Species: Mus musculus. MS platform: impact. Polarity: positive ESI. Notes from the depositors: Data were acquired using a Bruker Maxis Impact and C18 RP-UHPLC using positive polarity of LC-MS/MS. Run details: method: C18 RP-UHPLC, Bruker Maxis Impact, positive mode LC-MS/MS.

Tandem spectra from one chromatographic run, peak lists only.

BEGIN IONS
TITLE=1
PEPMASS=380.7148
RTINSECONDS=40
371.2299 2
329.1463 3
253.0755 3
252.0735 100
234.0626 16
206.0690 12
201.0889 2
192.0530 17
188.0585 15
173.0932 8
162.0785 22
155.0822 4
148.0627 3
147.1130 5
145.0973 6
136.0627 12
130.0870 4
129.0650 3
102.0554 3
101.0715 3
100.0759 2
84.0461 2
END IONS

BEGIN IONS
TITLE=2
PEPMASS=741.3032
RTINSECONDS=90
535.2797 21
534.2775 41
498.2559 6
417.2030 8
399.1927 10
316.1526 8
306.1656 15
292.1050 24
275.0966 23
274.0930 100
256.0848 14
232.0803 5
229.1192 18
204.0877 22
197.0459 31
196.0590 8
189.0866 19
186.0793 13
179.0328 8
167.0344 25
138.0537 8
126.0565 7
END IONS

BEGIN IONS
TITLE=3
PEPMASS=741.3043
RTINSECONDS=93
535.2766 17
534.2740 47
417.2003 9
399.1887 11
316.1519 6
306.1671 18
292.1046 30
275.0979 12
274.0927 100
256.0839 11
232.0800 8
229.1192 16
219.1345 6
215.0560 7
204.0867 12
201.1229 7
197.0470 14
189.0892 14
186.0760 14
179.0347 7
167.0349 10
151.0377 6
END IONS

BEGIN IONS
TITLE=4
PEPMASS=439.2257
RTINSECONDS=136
424.1465 22
396.1510 30
378.1400 17
356.1467 33
354.6745 20
354.1734 36
352.1985 16
334.1869 13
267.1102 21
249.0994 14
239.1137 14
227.1037 35
221.1030 32
216.1424 13
215.1396 85
203.1040 12
199.1084 43
162.1023 12
143.1188 46
110.0727 100
72.0826 21
70.0673 21
END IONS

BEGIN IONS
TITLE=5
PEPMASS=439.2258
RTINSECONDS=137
424.1468 18
396.1524 30
378.1421 18
356.1461 30
354.6735 14
354.1738 31
352.1993 13
267.1094 24
249.1002 10
239.1142 13
227.1031 36
221.1043 28
216.1437 10
215.1401 71
199.1089 31
171.1122 11
162.1035 14
156.0776 9
143.1185 42
110.0725 100
72.0825 19
70.0673 19
END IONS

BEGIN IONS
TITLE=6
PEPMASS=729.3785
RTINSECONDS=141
729.3786 70
514.2703 9
513.2683 43
502.1883 16
496.2539 13
495.2581 31
485.1664 8
478.2293 12
477.2444 12
468.1363 9
412.2168 23
398.2134 6
394.2044 9
326.1939 12
325.1884 52
304.1278 9
229.1543 23
227.1266 7
226.1191 100
217.1189 27
198.1240 17
115.0873 10
END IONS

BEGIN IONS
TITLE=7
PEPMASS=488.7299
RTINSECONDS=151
458.2370 10
359.1208 4
344.2138 4
343.2110 24
326.1858 4
288.0847 9
276.1349 7
272.1728 8
256.1484 3
255.1467 27
244.0923 4
212.1380 3
205.0983 5
201.1245 3
191.1188 6
177.1037 12
175.1206 11
173.0577 5
140.0830 4
129.0670 7
121.0851 9
120.0819 100
END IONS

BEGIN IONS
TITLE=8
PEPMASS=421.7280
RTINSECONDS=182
394.2135 8
341.2038 6
340.1995 44
281.1273 25
264.1021 5
263.1175 8
253.1305 9
246.1383 5
235.1222 12
232.1398 8
227.1163 7
209.1054 10
183.1512 16
147.0457 8
137.0805 8
136.0774 100
125.0922 7
124.0886 81
119.0510 13
91.0561 9
86.0992 6
70.0674 9
END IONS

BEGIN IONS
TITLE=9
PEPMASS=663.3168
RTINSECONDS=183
660.3226 11
629.3488 35
628.3458 100
517.2132 11
386.1698 23
368.1610 18
361.1865 13
358.1392 10
344.1509 22
316.1523 11
303.1343 12
285.1213 12
247.1119 17
202.0862 21
187.1092 40
185.0924 11
175.1196 29
155.0831 17
145.0627 15
136.0778 19
129.1047 18
86.0986 14
END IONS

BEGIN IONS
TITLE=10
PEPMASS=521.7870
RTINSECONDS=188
491.2644 8
479.2270 11
451.2341 13
440.2553 8
398.7271 13
394.2127 8
338.1505 9
331.1883 10
322.1899 8
317.6953 10
317.1925 23
281.1274 15
275.1479 8
246.1373 30
232.1387 11
209.1056 14
147.0466 8
137.0809 10
136.0775 100
124.0888 33
120.0674 8
119.0506 8
END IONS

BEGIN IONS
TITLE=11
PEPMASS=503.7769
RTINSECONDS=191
408.2269 12
391.2021 20
294.1844 15
294.1491 14
259.0965 13
257.1528 11
245.1316 18
231.1001 25
217.1358 25
215.1424 21
212.1052 22
201.1268 18
197.1316 12
183.1511 15
169.0999 11
159.0930 30
147.1136 16
147.0781 18
136.0777 100
129.1044 16
120.0837 23
86.0990 27
END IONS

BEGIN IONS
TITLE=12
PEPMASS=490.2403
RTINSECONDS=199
478.7183 15
437.1821 18
419.1755 14
302.1530 49
263.1399 14
253.0966 73
237.1258 54
235.1223 27
229.1554 20
213.1248 18
207.1283 15
205.0985 18
188.0744 15
185.0950 26
181.1081 18
166.0634 13
159.0942 16
136.0791 52
120.0823 36
110.0732 100
86.0987 25
70.0675 20
END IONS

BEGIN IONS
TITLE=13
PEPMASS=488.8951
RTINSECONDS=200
478.7175 10
400.1662 14
371.1727 9
285.1387 11
283.1472 9
257.1437 14
238.1300 11
237.1264 62
235.1213 39
229.1570 22
225.1014 12
207.1269 14
201.1268 13
195.0910 11
192.1037 17
185.0950 9
174.0933 12
166.0631 16
136.0778 85
120.0830 41
110.0734 100
70.0669 9
END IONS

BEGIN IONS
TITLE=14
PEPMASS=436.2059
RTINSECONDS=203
400.1660 14
300.1341 17
287.1398 13
257.1440 13
237.1273 41
235.1225 33
217.1331 13
213.1011 34
212.1201 15
207.1242 13
205.0993 13
197.1341 13
166.0654 17
155.0837 22
137.0801 12
136.0779 68
132.1045 14
120.0827 100
111.0736 16
110.0736 94
86.0984 38
70.0681 13
END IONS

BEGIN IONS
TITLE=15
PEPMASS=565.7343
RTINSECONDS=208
563.3212 26
331.1548 21
241.0359 20
237.1270 93
235.1203 69
233.1535 34
229.1574 31
216.1454 26
215.1422 91
212.1048 21
207.1161 44
201.1263 24
169.1340 21
159.0925 78
143.1208 70
136.0781 63
132.0843 22
130.0676 54
129.1031 22
120.0833 100
110.0736 54
86.0991 35
END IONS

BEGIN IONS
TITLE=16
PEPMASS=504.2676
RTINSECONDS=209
423.2026 22
334.1823 25
308.1751 19
245.1320 22
243.1358 26
237.1255 35
233.1648 22
229.1600 48
229.1215 29
217.1355 51
215.1422 32
201.1258 20
195.0913 99
178.0630 21
169.1358 20
167.0950 41
159.0933 34
155.0844 30
132.1031 23
120.0828 100
110.0737 33
86.0987 38
END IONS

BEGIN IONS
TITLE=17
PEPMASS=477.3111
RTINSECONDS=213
468.2513 10
440.2572 7
397.2133 30
369.2176 16
331.2369 11
307.6825 12
300.1602 11
285.1303 16
284.1277 100
256.1327 18
227.1783 42
218.1532 21
215.1425 12
200.1858 11
199.1830 85
187.0745 9
155.0838 54
147.1148 16
129.1043 11
127.0884 8
86.0989 62
70.0675 7
END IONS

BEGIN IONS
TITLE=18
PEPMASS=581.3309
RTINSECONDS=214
404.2302 11
387.2049 6
385.1938 6
344.6896 10
344.1870 28
312.2317 21
303.1807 7
284.1419 17
263.1440 7
261.1272 7
256.1467 12
235.1471 16
230.1176 6
229.1583 8
214.1659 9
213.1625 95
186.1709 12
185.1675 100
175.1212 11
159.0941 12
136.0776 33
86.0987 29
END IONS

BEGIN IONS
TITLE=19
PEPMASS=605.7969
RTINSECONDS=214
551.3331 15
430.2328 14
398.1737 42
299.1393 24
277.1225 18
261.1616 22
249.1259 16
243.1370 28
237.1254 25
235.1114 20
233.1686 24
230.1169 61
229.1584 46
216.1017 16
215.1410 23
212.1052 48
201.1266 19
186.0904 15
173.1307 20
120.0830 100
101.0744 14
86.0967 24
END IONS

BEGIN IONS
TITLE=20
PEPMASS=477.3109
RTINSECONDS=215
468.2535 12
397.2129 38
369.2180 23
331.2384 11
300.1587 12
285.1318 16
284.1279 100
256.1310 16
229.1584 12
227.1786 42
218.1520 26
215.1440 11
201.1262 9
200.1874 13
199.1839 88
187.0735 10
155.0843 66
147.1152 18
130.0892 11
127.0877 13
120.0833 23
86.0988 81
END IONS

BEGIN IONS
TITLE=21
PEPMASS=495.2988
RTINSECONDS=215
428.2549 6
357.1818 19
343.1674 7
288.2052 8
271.1805 13
261.1630 9
247.1479 17
244.0958 19
243.1365 15
233.1674 18
226.0846 8
220.1545 8
219.1527 45
215.1419 18
214.1212 8
187.1458 6
186.1262 12
175.1215 28
121.0862 12
120.0830 100
86.0990 13
72.0837 10
END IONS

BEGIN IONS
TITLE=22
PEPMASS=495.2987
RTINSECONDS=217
357.1819 3
280.1783 3
279.1746 19
261.1630 3
244.0965 5
243.1379 3
234.1273 3
233.1677 4
219.1515 7
215.1055 10
188.1137 6
187.1106 61
175.1221 5
169.1009 4
142.0892 6
132.1052 3
127.0886 3
121.0866 11
120.0831 100
110.0724 3
86.0984 5
72.0836 3
END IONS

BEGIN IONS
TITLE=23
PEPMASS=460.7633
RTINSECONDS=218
260.2088 8
259.2052 26
235.1142 11
227.1775 7
215.1415 23
202.0944 14
201.1223 10
201.0897 100
199.1822 8
197.1320 7
187.1459 14
174.0949 8
173.0940 87
155.0851 18
147.1157 9
146.1198 54
143.1214 9
130.0693 7
120.0841 33
110.0724 7
102.0571 34
86.0985 63
END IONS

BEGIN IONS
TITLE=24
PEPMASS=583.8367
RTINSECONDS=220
526.3035 32
498.3103 18
453.2525 27
413.2210 41
385.2267 31
325.1909 70
325.1546 34
299.1765 26
297.1612 19
280.1678 17
243.1726 20
242.1541 20
214.1212 28
212.1059 100
200.1431 22
200.1062 61
189.1245 42
183.0794 27
155.0846 21
118.0889 39
101.0731 24
86.0984 41
END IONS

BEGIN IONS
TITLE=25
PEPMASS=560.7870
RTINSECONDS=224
398.1711 27
381.1590 8
380.1495 32
370.1766 11
287.1367 27
270.1118 14
251.1056 45
231.1728 10
224.1143 10
223.1111 100
215.1411 19
213.0889 25
201.1267 8
187.1457 8
185.0949 9
183.1161 8
159.0946 9
136.0782 33
132.1030 11
120.0825 18
86.0992 17
72.0835 8
END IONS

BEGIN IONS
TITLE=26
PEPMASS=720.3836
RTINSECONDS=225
640.2980 10
582.8082 15
582.3063 22
532.2878 13
531.7845 31
476.2192 14
378.2113 16
348.1606 11
341.1505 16
310.1819 12
284.1286 10
277.1591 50
276.1376 23
250.1672 17
249.1635 100
243.1744 55
215.1422 9
213.0892 11
201.0894 21
165.1057 11
136.0786 72
120.0819 24
END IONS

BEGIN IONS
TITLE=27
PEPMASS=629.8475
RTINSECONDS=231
534.2275 8
411.2631 4
402.2470 3
401.2419 13
383.2330 4
317.1932 4
316.1912 20
315.2149 4
314.2120 16
263.1423 16
231.1002 3
230.1621 13
229.1578 100
213.0898 4
202.1300 5
201.1263 45
185.0941 9
173.1318 26
157.0984 6
120.0823 6
86.0988 13
70.0679 6
END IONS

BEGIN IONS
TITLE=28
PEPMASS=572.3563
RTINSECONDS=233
358.2242 4
328.2286 8
302.1493 3
246.1369 4
245.1351 27
229.1572 6
219.1396 3
218.1434 8
217.1405 65
216.1462 12
215.1429 100
211.1482 4
201.1286 2
197.1323 3
183.1510 3
172.1195 9
169.1362 4
159.0956 3
120.0834 4
104.0540 2
86.0995 5
70.0680 4
END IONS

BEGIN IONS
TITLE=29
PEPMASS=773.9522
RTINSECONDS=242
499.2979 3
498.2939 10
482.2840 9
481.2864 30
480.2831 100
464.2723 5
463.2751 15
462.2723 49
450.2725 3
356.2707 4
355.2669 13
338.2602 6
337.2566 19
319.2485 4
208.0668 2
161.1346 3
126.0240 28
END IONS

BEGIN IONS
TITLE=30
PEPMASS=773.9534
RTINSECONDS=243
499.2958 4
498.2948 13
483.2891 3
482.2860 9
481.2876 30
480.2831 100
464.2796 3
463.2772 15
462.2725 56
450.2715 3
356.2677 4
355.2671 14
338.2581 5
337.2580 20
319.2450 5
302.1505 5
288.1320 2
213.1671 3
208.0671 2
161.1359 3
159.1192 4
126.0241 28
END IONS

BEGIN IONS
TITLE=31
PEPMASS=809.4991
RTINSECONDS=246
809.5051 53
736.4426 37
623.3662 39
546.8481 23
526.3053 55
524.2886 43
498.3074 26
453.2486 26
413.2210 54
398.2477 33
385.2274 52
357.2538 26
325.1916 36
325.1572 44
314.1513 47
285.1607 25
257.1273 21
244.1707 100
214.1243 30
212.1071 34
200.1055 74
183.0807 23
END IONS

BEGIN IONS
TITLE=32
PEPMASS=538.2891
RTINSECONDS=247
536.2733 30
520.2618 6
519.2618 7
518.2599 25
501.2560 2
500.2491 9
484.2613 2
413.2684 4
412.2605 20
411.2568 82
411.1871 2
410.2757 3
394.2512 3
393.2486 19
375.2302 4
243.1703 3
150.0032 4
149.0083 4
148.0066 100
120.0836 5
86.1012 2
END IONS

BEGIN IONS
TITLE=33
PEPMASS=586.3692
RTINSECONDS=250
586.3713 12
558.0255 6
473.2828 10
376.2318 13
358.2148 9
340.2155 7
263.1436 11
245.1354 13
230.1613 14
229.1577 100
217.1384 10
215.1410 21
213.1612 7
211.1475 40
201.1244 7
185.0934 6
183.1540 27
159.0955 6
143.1199 6
121.0891 5
120.0843 22
86.0978 7
END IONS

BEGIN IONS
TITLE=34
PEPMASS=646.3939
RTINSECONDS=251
639.3519 6
568.2808 9
554.2488 5
552.2376 7
551.2594 6
540.2870 4
497.2418 16
451.2428 4
400.1865 5
382.2136 9
301.1194 8
286.1817 9
268.1657 8
240.1725 7
229.1550 6
228.1841 5
227.1798 23
216.1472 10
215.1430 100
199.1829 16
155.0850 7
86.1001 5
END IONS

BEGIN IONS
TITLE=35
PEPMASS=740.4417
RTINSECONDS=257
567.3951 8
551.3297 11
496.3562 9
454.3065 9
388.2626 13
384.2765 9
383.2704 38
355.2747 12
284.1995 9
275.1798 12
271.1901 19
270.1850 100
257.1646 11
242.1534 10
225.1635 11
216.1030 8
213.1616 11
199.1833 10
185.1689 15
171.1149 38
143.1191 25
120.0833 16
END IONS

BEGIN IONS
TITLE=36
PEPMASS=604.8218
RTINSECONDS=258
504.2828 10
486.2755 12
476.3039 4
391.2048 12
345.1830 4
276.1738 12
230.1610 6
229.1581 100
229.1149 5
226.1263 4
215.1084 14
211.1504 8
187.1120 49
185.0950 17
183.1520 12
173.1342 5
148.0064 9
142.0901 5
129.1059 17
120.0834 28
84.0826 5
70.0678 9
END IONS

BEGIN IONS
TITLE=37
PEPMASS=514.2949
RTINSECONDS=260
480.2730 10
479.2726 17
478.2702 71
461.2610 27
460.2588 72
354.2582 9
353.2531 23
352.1632 6
336.2448 30
335.2429 100
318.2367 6
317.2294 25
253.1643 18
235.1516 7
229.1626 8
227.1468 26
225.1674 10
211.1531 8
209.1358 9
208.0669 33
199.1507 13
126.0245 40
END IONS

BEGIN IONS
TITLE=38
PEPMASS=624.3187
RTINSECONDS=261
622.0363 100
558.0229 4
540.0125 12
477.9959 4
476.0000 2
455.9926 2
393.9762 3
247.1147 8
185.1682 2
110.0737 3
END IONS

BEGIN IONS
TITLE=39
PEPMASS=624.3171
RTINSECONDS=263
622.0356 100
558.0227 4
540.0120 11
477.9948 4
475.9983 2
455.9932 2
393.9752 2
END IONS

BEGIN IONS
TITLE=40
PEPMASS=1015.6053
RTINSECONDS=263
517.3087 3
516.3047 10
500.2974 2
499.2959 7
498.2940 27
482.2871 5
481.2873 14
480.2836 46
465.2855 2
464.2787 11
463.2767 31
462.2728 100
338.2601 4
337.2573 14
END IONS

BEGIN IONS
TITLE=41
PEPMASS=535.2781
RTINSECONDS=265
520.2750 8
518.2307 12
502.2652 18
501.2235 4
500.2192 21
485.2524 5
484.2546 20
480.2828 8
464.2774 8
463.2764 31
462.2727 100
413.2709 15
395.2612 11
338.2610 11
337.2564 40
319.2445 11
227.1458 9
213.1647 5
208.0663 9
199.1507 4
148.0062 39
126.0237 11
END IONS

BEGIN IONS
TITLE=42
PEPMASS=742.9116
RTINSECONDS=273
540.1901 3
539.1867 10
523.1788 6
522.1824 18
521.1770 100
381.1646 2
372.2051 3
364.1561 3
363.1524 13
345.1434 7
327.1083 3
307.1959 3
290.1884 6
289.1848 27
271.1732 6
270.0978 5
261.0928 6
191.1081 7
175.0785 4
152.0820 6
151.0783 41
141.0205 8
END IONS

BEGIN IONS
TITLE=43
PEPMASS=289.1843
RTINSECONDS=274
216.1137 10
215.1068 11
205.1255 12
203.1110 20
201.0961 8
192.1131 12
191.1108 91
190.1024 14
189.0949 18
188.0870 8
177.0940 38
176.0862 26
175.0782 18
173.0971 12
163.1150 15
163.0772 9
159.0834 10
151.0783 100
149.0971 8
145.1039 9
135.0832 15
123.0833 8
END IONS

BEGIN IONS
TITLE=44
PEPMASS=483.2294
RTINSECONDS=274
372.2003 4
291.0908 2
290.1872 3
289.1842 13
271.1734 7
261.1896 4
247.1017 4
217.0893 7
203.1111 3
192.1136 3
191.1099 18
177.0938 4
175.0786 12
152.0812 11
151.0781 100
141.0207 4
113.0249 2
END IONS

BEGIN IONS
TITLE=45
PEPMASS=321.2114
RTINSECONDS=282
304.2344 9
167.0716 7
166.0977 13
165.0940 100
145.1051 4
137.0964 12
123.1206 4
END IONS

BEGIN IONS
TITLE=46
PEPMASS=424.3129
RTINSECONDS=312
373.2787 14
372.2659 3
371.2665 6
356.2728 16
355.2675 100
337.2566 5
319.2467 4
261.1880 3
254.2073 3
247.1746 4
245.1564 8
241.1987 3
227.1835 4
215.1851 3
213.1661 7
201.1697 3
199.1529 3
185.1366 3
159.1186 3
147.1179 4
145.1035 3
119.0872 3
END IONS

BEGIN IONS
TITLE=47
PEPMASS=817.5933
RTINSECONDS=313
375.2855 2
374.2829 16
373.2795 59
357.2751 3
356.2721 27
355.2688 100
337.2575 4
245.1574 2
END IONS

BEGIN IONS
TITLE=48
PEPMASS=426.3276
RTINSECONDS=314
412.2313 3
411.2266 11
393.2163 6
373.2789 8
357.2762 3
356.2719 22
355.2686 100
337.2574 4
273.1899 3
261.1883 4
254.2079 3
247.1731 4
245.1573 7
227.1832 5
227.1478 3
213.1678 6
199.1516 5
185.1362 3
161.1352 3
159.1191 4
147.1193 4
145.1036 4
END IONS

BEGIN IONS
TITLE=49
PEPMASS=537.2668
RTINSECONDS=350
415.2147 4
281.1433 4
136.0839 4
135.0819 36
129.0555 7
124.0613 8
123.0573 100
120.0921 12
119.0876 91
107.0873 4
END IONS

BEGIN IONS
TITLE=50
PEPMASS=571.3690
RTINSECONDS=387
497.3640 24
496.3608 44
387.2978 6
292.0926 4
291.0889 32
273.0776 4
248.1055 4
247.0997 43
218.0933 13
217.0884 100
216.0802 24
204.0764 3
201.0939 5
175.0770 8
END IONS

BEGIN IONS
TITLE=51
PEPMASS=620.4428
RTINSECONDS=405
559.0234 4
558.0228 36
541.0169 13
540.0115 100
478.9936 5
477.9940 36
475.9972 20
457.9869 6
455.9916 16
415.9755 16
413.9829 15
411.9884 4
395.9707 5
393.9744 19
373.9704 4
353.9573 5
351.9650 8
331.9575 10
290.9314 5
289.9469 7
269.9408 5
233.1942 4
END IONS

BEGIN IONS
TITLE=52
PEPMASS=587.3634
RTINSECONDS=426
513.3607 17
512.3528 45
495.3487 5
494.3466 7
292.0914 5
291.0908 53
273.0779 4
248.1012 6
247.1004 48
218.0922 17
217.0876 100
216.0816 12
151.0768 4
END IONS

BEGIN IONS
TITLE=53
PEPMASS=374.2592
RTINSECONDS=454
355.2188 6
338.2095 24
337.2084 100
321.2033 5
320.1996 14
319.1971 61
263.2365 12
243.1486 6
223.0470 9
206.1240 7
197.1213 20
189.1664 10
167.0238 7
149.0136 47
133.1034 9
131.0036 74
121.1033 5
112.0292 22
109.1030 10
95.0881 14
91.0565 4
81.0705 7
END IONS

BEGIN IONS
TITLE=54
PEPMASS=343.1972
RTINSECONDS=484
343.1968 100
165.0204 4
END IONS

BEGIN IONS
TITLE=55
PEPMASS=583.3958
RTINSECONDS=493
583.3950 100
581.3831 5
558.0154 4
END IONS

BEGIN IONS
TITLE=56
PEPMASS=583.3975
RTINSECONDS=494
583.8962 57
583.3976 100
END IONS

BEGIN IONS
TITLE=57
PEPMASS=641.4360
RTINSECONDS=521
641.4375 100
283.2637 7
117.0929 5
END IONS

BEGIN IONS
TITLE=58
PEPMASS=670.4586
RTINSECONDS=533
670.4581 100
END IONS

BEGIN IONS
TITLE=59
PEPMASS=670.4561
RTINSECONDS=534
670.4576 100
311.3022 5
283.2617 7
END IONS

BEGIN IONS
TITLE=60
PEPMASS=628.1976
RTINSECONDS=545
430.0883 8
429.0894 10
373.0903 9
372.1013 9
371.1026 19
360.0273 9
359.0316 17
357.0703 17
356.0715 36
355.0729 100
341.0194 9
300.0636 14
299.0617 43
297.0881 7
286.0124 8
285.0126 31
282.0533 7
281.0521 21
266.9995 17
225.0477 21
224.0686 11
223.0665 62
END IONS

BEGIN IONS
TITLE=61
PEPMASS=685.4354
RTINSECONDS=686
685.4350 100
496.2731 2
END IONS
